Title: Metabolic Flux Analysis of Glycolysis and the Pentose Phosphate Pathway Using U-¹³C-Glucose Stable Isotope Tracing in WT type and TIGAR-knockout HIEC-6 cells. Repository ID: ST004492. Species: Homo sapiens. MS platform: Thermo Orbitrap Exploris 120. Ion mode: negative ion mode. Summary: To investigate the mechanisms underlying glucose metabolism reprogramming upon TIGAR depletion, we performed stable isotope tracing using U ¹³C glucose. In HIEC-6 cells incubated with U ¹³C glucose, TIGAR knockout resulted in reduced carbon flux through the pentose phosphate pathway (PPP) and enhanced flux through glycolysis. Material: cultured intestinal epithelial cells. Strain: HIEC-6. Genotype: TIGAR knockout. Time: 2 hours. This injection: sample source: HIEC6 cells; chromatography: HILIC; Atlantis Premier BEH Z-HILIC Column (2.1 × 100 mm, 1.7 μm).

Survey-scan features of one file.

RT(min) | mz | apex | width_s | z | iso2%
5.33 | 498.9345 | 2.0e5 | 3 | - | -
5.33 | 169.9736 | 1.9e5 | 3 | - | -
5.33 | 767.9943 | 1.9e5 | 2 | - | -
5.33 | 370.9688 | 1.7e5 | 2 | - | -
5.34 | 528.0798 | 6.5e5 | 3 | - | -
5.34 | 173.0092 | 4.8e5 | 2 | - | -
5.34 | 543.0403 | 2.8e5 | 3 | - | -
5.34 | 239.0773 | 2.1e5 | 2 | - | -
5.34 | 732.0512 | 2.1e5 | 3 | - | -
5.34 | 180.8421 | 2.1e5 | 4 | - | -
5.34 | 355.0435 | 1.8e5 | 2 | - | -
5.34 | 168.0278 | 1.6e6 | 2 | - | -
5.34 | 223.0283 | 4.2e5 | 20 | - | -
5.34 | 307.1147 | 3.2e5 | 3 | - | -
5.34 | 253.9875 | 3.1e5 | 2 | - | -
5.34 | 317.9923 | 3.0e5 | 2 | - | -
5.35 | 125.9653 | 6.0e5 | 2 | - | -
5.35 | 115.0037 | 5.9e5 | 2 | - | -
5.35 | 143.9758 | 5.6e5 | 2 | - | -
5.35 | 327.0291 | 3.5e5 | 2 | - | -
5.35 | 231.9556 | 3.4e5 | 2 | - | -
5.35 | 336.0010 | 3.0e5 | 2 | - | -
5.35 | 137.8919 | 2.8e5 | 19 | - | -
5.35 | 96.9696 | 1.8e5 | 15 | - | -
5.35 | 114.0197 | 1.7e5 | 3 | - | -
5.35 | 88.0404 | 1.4e6 | 2 | - | -
5.35 | 301.0654 | 8.4e5 | 2 | 1 | 26
5.35 | 345.0292 | 3.1e5 | 2 | - | -
5.35 | 356.9850 | 2.7e5 | 2 | - | -
5.35 | 335.0032 | 2.1e5 | 2 | - | -
5.35 | 71.0138 | 1.9e5 | 4 | - | -
5.36 | 357.9827 | 3.1e5 | 2 | - | -
5.36 | 323.0474 | 2.4e5 | 2 | - | -
5.36 | 426.1617 | 4.5e5 | 2 | 1 | -
5.36 | 199.8510 | 2.2e5 | 6 | - | -
5.37 | 248.9689 | 1.4e6 | 4 | 1 | 12
5.37 | 135.8948 | 6.7e5 | 3 | - | -
5.37 | 316.8901 | 4.4e5 | 3 | 1 | -
5.37 | 132.9002 | 3.7e5 | 4 | - | -
5.37 | 249.9665 | 3.1e5 | 4 | - | -
5.37 | 247.9706 | 7.3e5 | 6 | - | -
5.37 | 304.9790 | 4.9e5 | 12 | 1 | -
5.37 | 78.9590 | 2.7e5 | 7 | - | -
5.37 | 236.0152 | 2.2e5 | 4 | - | -
5.37 | 225.0993 | 1.9e5 | 3 | - | -
5.38 | 158.9391 | 1.4e6 | 3 | - | -
5.38 | 128.0354 | 1.0e6 | 2 | - | -
5.38 | 238.9128 | 3.1e5 | 5 | - | -
5.38 | 118.9269 | 4.0e5 | 2 | - | -
5.39 | 272.8832 | 1.4e6 | 15 | - | -
5.39 | 176.8953 | 9.1e5 | 2 | - | -
5.39 | 114.9341 | 7.6e5 | 4 | - | -
5.39 | 231.0623 | 3.3e5 | 3 | - | -
5.39 | 261.0728 | 2.1e5 | 2 | - | -
5.39 | 323.0287 | 1.8e5 | 2 | - | -
5.40 | 117.9287 | 1.6e6 | 12 | - | -
5.40 | 192.9114 | 1.2e6 | 11 | - | -
5.40 | 177.9031 | 3.5e5 | 12 | - | -
5.40 | 136.8917 | 1.8e6 | 2 | - | -
5.40 | 236.9528 | 9.1e5 | 6 | - | -
5.40 | 135.8948 | 6.6e5 | 4 | - | -
5.41 | 176.8953 | 8.6e5 | 5 | - | -
5.42 | 174.0407 | 2.1e5 | 1 | - | -
5.42 | 168.9893 | 4.3e5 | 9 | - | -
5.43 | 158.9391 | 1.3e6 | 6 | - | -
5.43 | 257.0779 | 2.3e5 | 2 | - | -
5.44 | 99.9257 | 3.6e5 | 4 | - | -
5.44 | 334.1257 | 2.1e5 | 4 | - | -
5.44 | 270.0030 | 2.0e5 | 19 | - | -
5.46 | 480.9851 | 2.1e5 | 9 | - | -
5.46 | 305.0231 | 2.4e5 | 9 | - | -
5.46 | 399.9796 | 2.1e5 | 9 | - | -
5.47 | 188.0565 | 5.3e5 | 2 | 1 | 12
5.47 | 211.9292 | 2.3e5 | 9 | - | -
5.47 | 236.9713 | 1.4e6 | 18 | - | -
5.48 | 481.9828 | 3.0e5 | 9 | - | -
5.48 | 323.1460 | 4.5e5 | 11 | - | -
5.48 | 196.9045 | 3.1e5 | 12 | - | -
5.49 | 194.9093 | 3.2e5 | 1 | - | -
5.49 | 128.0353 | 3.1e5 | 1 | - | -
5.49 | 201.0255 | 5.7e5 | 1 | - | -
5.49 | 160.0615 | 2.6e5 | 2 | - | -
5.49 | 317.9768 | 2.3e5 | 11 | - | -
5.50 | 130.0510 | 3.8e5 | 1 | - | -
5.50 | 273.9661 | 3.7e5 | 2 | 1 | 10
5.50 | 156.0303 | 2.0e5 | 2 | - | -
5.50 | 223.0200 | 1.8e5 | 10 | - | -
5.50 | 114.0197 | 3.5e5 | 2 | - | -
5.50 | 218.9583 | 2.5e5 | 18 | - | -
5.51 | 201.0255 | 5.9e5 | 2 | - | -
5.53 | 216.9445 | 7.2e5 | 1 | 1 | 13
5.53 | 191.9839 | 6.2e5 | 12 | - | -
5.53 | 99.0088 | 3.4e5 | 2 | - | -
5.53 | 174.0164 | 2.4e5 | 2 | - | -
5.54 | 176.8953 | 7.7e5 | 2 | - | -
5.54 | 117.9287 | 1.3e6 | 1 | - | -
5.54 | 78.9590 | 6.7e5 | 2 | - | -
5.55 | 135.8948 | 8.5e5 | 6 | 1 | -
5.55 | 480.1835 | 6.9e5 | 3 | 1 | -
5.55 | 179.8919 | 5.8e5 | 1 | - | -
5.55 | 172.0007 | 5.1e5 | 1 | - | -
5.55 | 132.9002 | 3.7e5 | 10 | - | -
5.55 | 732.0414 | 2.1e5 | 3 | 1 | -
5.55 | 650.0377 | 4.8e5 | 3 | 1 | -
5.55 | 273.9417 | 3.8e5 | 2 | - | -
5.55 | 194.9005 | 3.4e5 | 1 | 1 | -
5.55 | 215.8595 | 1.9e5 | 2 | - | -
5.56 | 197.8949 | 8.2e5 | 1 | 1 | -
5.56 | 617.1112 | 7.7e5 | 2 | 1 | 52
5.56 | 634.0763 | 7.0e5 | 2 | 1 | -
5.56 | 662.9920 | 4.1e5 | 2 | 1 | -
5.56 | 358.9476 | 3.4e5 | 1 | - | -
5.56 | 178.9054 | 3.3e5 | 1 | - | -
5.56 | 634.5337 | 2.5e5 | 2 | 2 | -
5.56 | 712.0198 | 2.3e5 | 2 | - | -
5.56 | 633.0726 | 2.1e5 | 2 | - | -
5.56 | 178.8843 | 1.9e6 | 1 | - | -
5.56 | 214.8593 | 1.4e6 | 2 | - | -
5.56 | 222.9016 | 1.2e6 | 2 | - | -
5.56 | 705.9995 | 1.0e6 | 1 | 1 | -
5.56 | 268.9160 | 9.8e5 | 2 | - | -
5.56 | 270.9228 | 8.9e5 | 2 | - | -
5.56 | 302.5335 | 8.5e5 | 2 | 2 | -
5.56 | 181.9001 | 7.1e5 | 1 | 1 | -
5.56 | 235.9049 | 7.0e5 | 2 | - | -
5.56 | 199.8510 | 6.6e5 | 2 | - | -
5.56 | 111.0200 | 4.4e5 | 2 | - | -
5.56 | 114.9493 | 4.1e5 | 4 | - | -
5.56 | 661.9939 | 4.0e5 | 2 | - | -
5.56 | 289.9367 | 3.6e5 | 2 | - | -
5.56 | 823.0463 | 3.6e5 | 2 | - | -
5.56 | 364.9677 | 3.4e5 | 2 | - | -
5.56 | 494.0471 | 3.3e5 | 2 | - | -
5.56 | 563.0686 | 2.6e5 | 2 | - | -
5.56 | 631.0663 | 2.3e5 | 2 | 2 | -
5.56 | 316.7790 | 2.3e5 | 2 | - | -
5.56 | 644.0302 | 2.2e5 | 2 | - | -
5.56 | 404.9756 | 2.1e5 | 1 | - | -
5.56 | 645.5249 | 2.0e5 | 2 | 2 | -
5.56 | 331.8928 | 2.0e5 | 2 | - | -
5.56 | 259.0225 | 1.9e5 | 2 | - | -
5.56 | 743.9974 | 1.9e5 | 3 | - | -
5.56 | 726.0339 | 1.8e5 | 2 | - | -
5.56 | 558.0645 | 1.8e5 | 2 | - | -
5.56 | 191.0198 | 1.7e5 | 2 | - | -
5.57 | 345.0089 | 1.7e6 | 1 | - | -
5.57 | 202.0788 | 1.2e6 | 2 | 1 | -
5.57 | 197.9027 | 1.1e6 | 1 | - | -
5.57 | 253.9155 | 7.8e5 | 2 | - | -
5.57 | 218.8519 | 7.0e5 | 2 | 1 | -
5.57 | 801.0646 | 5.3e5 | 2 | 1 | -
5.57 | 164.9050 | 4.4e5 | 2 | - | -
5.57 | 198.8932 | 3.5e5 | 1 | - | -
5.57 | 636.0829 | 3.0e5 | 2 | - | -
5.57 | 744.9951 | 2.9e5 | 3 | 1 | -
5.57 | 710.0604 | 2.7e5 | 3 | 1 | -
5.57 | 305.5436 | 2.4e5 | 2 | - | -
5.57 | 386.9653 | 2.0e5 | 1 | - | -
5.57 | 231.9676 | 1.8e5 | 2 | - | -
5.57 | 203.0866 | 7.3e5 | 2 | - | -
5.57 | 201.0710 | 4.4e5 | 2 | 1 | 18
5.57 | 265.0425 | 2.3e5 | 2 | - | -
5.57 | 174.9469 | 1.7e5 | 2 | - | -
5.58 | 117.9287 | 1.1e6 | 3 | - | -
5.58 | 282.9577 | 1.8e5 | 5 | - | -
5.59 | 191.9839 | 6.0e5 | 2 | 1 | -
5.59 | 236.9528 | 8.0e5 | 5 | - | -
5.59 | 300.0490 | 2.3e5 | 3 | - | -
5.59 | 200.9546 | 1.8e5 | 4 | - | -
5.60 | 304.9791 | 3.3e5 | 5 | - | -
5.60 | 177.9031 | 3.2e5 | 5 | - | -
5.60 | 190.9860 | 2.4e5 | 18 | - | -
5.61 | 211.9292 | 1.8e5 | 4 | - | -
5.61 | 98.9490 | 6.5e5 | 1 | - | -
5.61 | 82.9541 | 3.6e5 | 1 | - | -
5.61 | 100.9461 | 1.9e5 | 1 | - | -
5.62 | 135.8948 | 6.5e5 | 2 | - | -
5.62 | 117.9287 | 1.4e6 | 4 | - | -
5.62 | 176.8953 | 8.9e5 | 3 | - | -
5.62 | 238.9688 | 2.3e5 | 18 | - | -
5.62 | 481.9830 | 2.2e5 | 4 | - | -
5.62 | 174.0408 | 2.1e5 | 2 | - | -
5.62 | 194.9012 | 1.8e5 | 1 | - | -
5.63 | 191.9839 | 6.3e5 | 3 | - | -
5.64 | 192.9114 | 1.1e6 | 4 | - | -
5.64 | 273.8831 | 5.2e5 | 5 | - | -
5.64 | 132.9002 | 3.2e5 | 3 | - | -
5.64 | 118.9183 | 2.7e5 | 1 | - | -
5.64 | 147.0299 | 2.5e5 | 2 | - | -
5.65 | 218.8520 | 5.9e5 | 1 | - | -
5.65 | 199.8510 | 5.5e5 | 1 | - | -
5.65 | 129.0194 | 2.0e5 | 2 | - | -
5.65 | 271.9261 | 1.9e6 | 1 | - | -
5.65 | 214.8594 | 1.3e6 | 1 | - | -
5.65 | 198.9174 | 7.0e5 | 1 | - | -
5.65 | 432.9845 | 5.9e5 | 1 | - | -
5.65 | 213.9083 | 7.5e5 | 2 | - | -
5.65 | 180.8827 | 4.7e5 | 3 | - | -
5.65 | 172.0009 | 3.4e5 | 2 | - | -
5.65 | 234.0287 | 2.7e5 | 3 | - | -
5.65 | 444.9344 | 2.6e5 | 1 | - | -
5.65 | 336.0694 | 2.5e5 | 2 | - | -
5.65 | 214.9060 | 1.8e5 | 2 | - | -
5.66 | 447.8179 | 1.7e6 | 8 | - | -
5.66 | 179.8844 | 1.7e6 | 4 | - | -
5.66 | 349.8409 | 1.2e6 | 7 | - | -
5.66 | 202.9690 | 5.0e5 | 2 | - | -
5.66 | 350.8386 | 4.0e5 | 7 | - | -
5.66 | 544.7970 | 3.1e5 | 5 | - | -
5.66 | 196.8861 | 2.9e5 | 3 | - | -
5.66 | 426.0128 | 2.7e5 | 2 | - | -
5.66 | 251.8641 | 2.3e5 | 6 | - | -
5.66 | 597.8805 | 1.7e5 | 2 | - | -
5.66 | 416.8503 | 6.0e5 | 5 | - | -
5.66 | 554.7791 | 2.7e5 | 4 | - | -
5.67 | 446.8201 | 1.4e6 | 7 | - | -
5.67 | 160.9297 | 4.4e5 | 4 | - | -
5.67 | 341.9988 | 4.3e5 | 11 | - | -
5.67 | 412.8697 | 3.9e5 | 6 | - | -
5.67 | 415.8453 | 1.1e6 | 5 | - | -
5.67 | 348.8431 | 1.1e6 | 7 | - | -
5.67 | 196.9507 | 9.9e5 | 4 | - | -
5.67 | 331.8305 | 3.2e5 | 7 | - | -
5.67 | 782.8078 | 2.7e5 | 2 | - | -
5.67 | 667.7175 | 2.4e5 | 4 | - | -
5.67 | 607.0896 | 2.3e5 | 2 | - | -
5.67 | 330.8327 | 2.2e5 | 1 | - | -
5.67 | 259.8584 | 2.1e5 | 5 | - | -
5.67 | 458.8098 | 2.0e5 | 4 | - | -
5.68 | 80.9633 | 7.7e5 | 4 | - | -
5.68 | 586.8540 | 7.5e5 | 4 | - | -
5.68 | 258.8507 | 7.2e5 | 6 | - | -
5.68 | 448.8154 | 4.6e5 | 7 | - | -
5.68 | 634.7453 | 4.4e5 | 4 | - | -
5.68 | 203.0741 | 2.3e5 | 2 | - | -
5.68 | 201.0710 | 1.8e6 | 5 | - | -
5.68 | 296.8948 | 7.0e5 | 5 | - | -
5.68 | 298.8583 | 5.9e5 | 5 | - | -
5.68 | 510.8590 | 4.4e5 | 5 | - | -
5.68 | 318.9199 | 3.9e5 | 5 | - | -
5.68 | 684.8309 | 3.7e5 | 3 | - | -
5.68 | 556.7864 | 2.7e5 | 5 | - | -
5.68 | 666.7193 | 2.1e5 | 2 | - | -
5.68 | 632.7815 | 2.1e5 | 4 | - | -
5.69 | 398.8861 | 1.2e6 | 5 | - | -
5.69 | 412.8822 | 9.9e5 | 7 | - | -
5.69 | 534.8048 | 4.1e5 | 5 | - | -
5.69 | 521.9834 | 3.0e5 | 4 | - | -
5.69 | 728.7954 | 2.4e5 | 2 | - | -
5.69 | 804.7896 | 1.9e5 | 4 | - | -
5.69 | 436.8279 | 1.6e6 | 5 | - | -
5.69 | 488.8773 | 1.1e6 | 5 | - | -
5.69 | 466.9314 | 4.3e5 | 5 | - | -
5.69 | 652.7561 | 2.9e5 | 4 | - | -
5.69 | 706.8126 | 2.1e5 | 5 | - | -
5.69 | 416.8427 | 7.8e5 | 5 | - | -
5.69 | 260.9391 | 5.7e5 | 3 | - | -
5.69 | 250.8662 | 4.2e5 | 4 | - | -
5.69 | 347.0132 | 3.6e5 | 9 | - | -
5.69 | 232.9024 | 3.4e5 | 5 | - | -
5.69 | 277.8614 | 2.9e5 | 5 | - | -
5.69 | 654.7632 | 2.6e5 | 6 | - | -
5.69 | 474.8125 | 2.6e5 | 5 | - | -
5.69 | 444.9528 | 2.2e5 | 5 | - | -
5.69 | 279.9492 | 1.9e5 | 5 | - | -
5.70 | 188.9533 | 3.5e5 | 2 | - | -
5.70 | 93.0207 | 1.8e5 | 4 | - | -
5.70 | 174.9470 | 9.6e5 | 7 | - | -
5.70 | 202.9324 | 4.9e5 | 5 | - | -
5.70 | 397.8898 | 3.9e5 | 5 | - | -
5.70 | 202.0743 | 3.6e5 | 4 | - | -
5.70 | 732.7223 | 3.4e5 | 3 | - | -
5.70 | 452.8020 | 1.9e5 | 3 | - | -
5.71 | 176.8899 | 1.1e6 | 10 | - | -
5.71 | 180.8827 | 6.2e5 | 5 | - | -
5.71 | 344.0056 | 6.0e5 | 6 | - | -
5.71 | 326.9984 | 5.7e5 | 6 | - | -
5.71 | 607.1001 | 2.1e5 | 5 | - | -
5.71 | 513.8223 | 1.9e5 | 5 | - | -
5.71 | 254.9134 | 9.9e5 | 2 | - | -
5.71 | 630.8179 | 4.1e5 | 4 | - | -
5.71 | 330.8326 | 2.1e5 | 4 | - | -
5.72 | 338.9887 | 6.2e5 | 8 | - | -
5.72 | 232.0131 | 3.5e5 | 3 | - | -
5.72 | 330.8793 | 3.0e5 | 7 | - | -
5.72 | 540.0541 | 2.7e5 | 2 | - | -
5.72 | 728.7946 | 2.1e5 | 4 | - | -
5.72 | 450.8381 | 1.9e5 | 5 | - | -
5.72 | 234.0287 | 9.5e5 | 2 | - | -
5.72 | 318.8768 | 4.2e5 | 10 | - | -
5.72 | 168.9206 | 3.1e5 | 9 | - | -
5.72 | 374.9109 | 2.5e5 | 6 | - | -
5.72 | 180.8886 | 2.4e5 | 9 | - | -
5.72 | 608.8361 | 2.1e5 | 5 | - | -
5.73 | 535.0373 | 1.1e6 | 2 | - | -
5.73 | 152.9864 | 4.4e5 | 1 | - | -
5.73 | 610.7996 | 3.3e5 | 6 | - | -
5.73 | 120.0316 | 2.5e5 | 2 | - | -
5.73 | 641.0906 | 1.9e5 | 228 | - | -
5.74 | 434.8642 | 8.9e5 | 8 | - | -
5.74 | 664.7559 | 2.8e5 | 5 | - | -
5.74 | 342.9933 | 7.9e5 | 5 | - | -
5.74 | 118.9183 | 6.8e5 | 1 | - | -
5.74 | 98.9491 | 5.9e5 | 1 | - | -
5.74 | 468.8020 | 4.5e5 | 9 | - | -
5.74 | 100.9461 | 2.5e5 | 1 | - | -
5.74 | 616.1501 | 8.4e5 | 2 | 1 | -
5.74 | 169.9852 | 2.8e5 | 5 | - | -
5.74 | 322.0447 | 2.2e5 | 2 | - | -
5.75 | 388.0651 | 9.9e5 | 2 | 1 | -
5.75 | 196.8895 | 8.2e5 | 5 | - | -
5.75 | 196.8892 | 8.1e5 | 4 | - | -
5.75 | 532.8410 | 5.6e5 | 8 | - | -
5.75 | 464.9678 | 4.3e5 | 5 | - | -
5.75 | 290.0882 | 3.5e5 | 2 | - | -
5.75 | 138.9713 | 2.5e5 | 5 | - | -
5.75 | 386.0495 | 2.0e5 | 2 | - | -
5.75 | 134.8947 | 1.3e6 | 2 | - | -
5.75 | 366.9908 | 7.4e5 | 10 | - | -
5.75 | 469.7999 | 7.2e5 | 5 | - | -
5.75 | 567.7767 | 5.2e5 | 5 | - | -
5.75 | 391.0753 | 3.6e5 | 2 | - | -
5.75 | 236.0444 | 3.2e5 | 2 | - | -
5.75 | 750.7769 | 2.1e5 | 3 | - | -
5.76 | 156.9818 | 2.9e5 | 4 | - | -
5.76 | 116.9285 | 1.8e6 | 3 | - | -
5.76 | 217.8540 | 1.2e6 | 2 | - | -
5.76 | 265.1480 | 3.6e5 | 4 | - | -
5.76 | 566.7789 | 3.5e5 | 5 | - | -
5.76 | 236.9768 | 2.5e5 | 1 | - | -
5.76 | 456.8463 | 2.1e5 | 4 | - | -
5.77 | 336.8875 | 9.1e5 | 7 | - | -
5.77 | 444.9342 | 5.5e5 | 7 | - | -
5.77 | 378.8750 | 1.8e5 | 6 | - | -
5.77 | 404.0948 | 1.7e5 | 5 | - | -
5.77 | 196.8973 | 1.7e6 | 3 | - | -
5.77 | 141.0170 | 9.9e5 | 9 | - | -
5.77 | 354.8386 | 4.9e5 | 7 | - | -
5.77 | 554.8231 | 2.6e5 | 3 | - | -
5.77 | 589.7586 | 2.6e5 | 6 | - | -
5.77 | 597.8802 | 2.5e5 | 5 | - | -
5.77 | 235.9792 | 2.1e5 | 5 | - | -
5.77 | 470.7973 | 2.0e5 | 5 | - | -
5.77 | 298.9088 | 1.8e5 | 2 | - | -
5.78 | 196.9010 | 8.4e5 | 4 | - | -
5.78 | 408.0118 | 4.1e5 | 2 | - | -
5.78 | 99.9257 | 2.1e5 | 2 | - | -
5.78 | 247.0321 | 6.5e5 | 2 | - | -
5.78 | 567.0366 | 6.1e5 | 2 | - | -
5.78 | 212.9105 | 3.5e5 | 8 | - | -
5.79 | 323.0287 | 3.9e5 | 2 | - | -
5.79 | 823.9393 | 3.7e5 | 2 | - | -
5.79 | 336.8281 | 3.0e5 | 5 | - | -
5.79 | 822.9405 | 2.6e5 | 2 | - | -
5.79 | 696.0433 | 2.1e5 | 2 | - | -
5.79 | 789.0037 | 1.9e5 | 2 | - | -
5.79 | 691.0269 | 1.6e6 | 2 | 1 | -
5.79 | 593.0499 | 6.8e5 | 2 | 1 | -
5.79 | 575.0816 | 4.4e5 | 2 | - | -
5.79 | 713.0084 | 3.4e5 | 2 | - | -
5.79 | 574.0682 | 2.2e5 | 2 | - | -
5.79 | 134.0473 | 2.2e5 | 6 | - | -
5.79 | 563.0322 | 2.0e5 | 2 | - | -
5.79 | 241.0119 | 1.9e5 | 2 | - | -
5.79 | 197.8994 | 1.8e5 | 5 | - | -
5.79 | 158.9391 | 8.9e5 | 2 | - | -
5.79 | 670.9933 | 5.8e5 | 2 | 1 | -
5.79 | 545.9812 | 1.8e5 | 3 | - | -
5.80 | 117.9287 | 4.6e5 | 4 | - | -
5.80 | 195.9922 | 3.3e5 | 5 | - | -
5.80 | 535.0374 | 2.6e5 | 2 | - | -
5.80 | 299.8187 | 2.4e5 | 7 | - | -
5.80 | 136.8917 | 8.5e5 | 2 | - | -
5.80 | 168.9813 | 5.0e5 | 2 | - | -
5.80 | 262.8145 | 2.7e5 | 5 | - | -
5.80 | 755.0745 | 1.9e5 | 2 | - | -
5.80 | 377.0337 | 1.7e5 | 2 | - | -
5.81 | 196.8901 | 5.2e5 | 2 | - | -
5.81 | 431.0389 | 4.5e5 | 3 | - | -
5.81 | 426.9237 | 2.8e5 | 7 | - | -
5.81 | 99.9257 | 1.7e5 | 2 | - | -
5.81 | 276.8151 | 5.6e5 | 6 | 1 | -
5.81 | 179.8920 | 3.8e5 | 3 | - | -
5.81 | 427.9643 | 3.0e5 | 2 | - | -
5.81 | 302.9401 | 2.7e5 | 3 | - | -
5.81 | 232.0105 | 1.9e5 | 2 | - | -
5.82 | 210.0286 | 1.0e6 | 2 | - | -
5.82 | 191.0197 | 5.0e5 | 16 | 1 | -
5.82 | 191.9838 | 4.9e5 | 6 | - | -
5.82 | 362.9522 | 4.7e5 | 2 | - | -
5.82 | 362.9733 | 3.9e5 | 2 | - | -
5.82 | 308.0055 | 3.9e5 | 2 | - | -
5.82 | 363.9645 | 3.5e5 | 2 | - | -
5.82 | 363.0194 | 2.8e5 | 2 | - | -
5.82 | 172.0008 | 2.6e5 | 3 | - | -
5.82 | 89.0244 | 2.0e5 | 24 | - | -
5.82 | 385.0015 | 1.8e5 | 3 | - | -
5.82 | 193.9033 | 1.8e5 | 4 | - | -
5.82 | 196.8974 | 1.1e6 | 2 | - | -
5.82 | 196.9013 | 5.0e5 | 4 | - | -
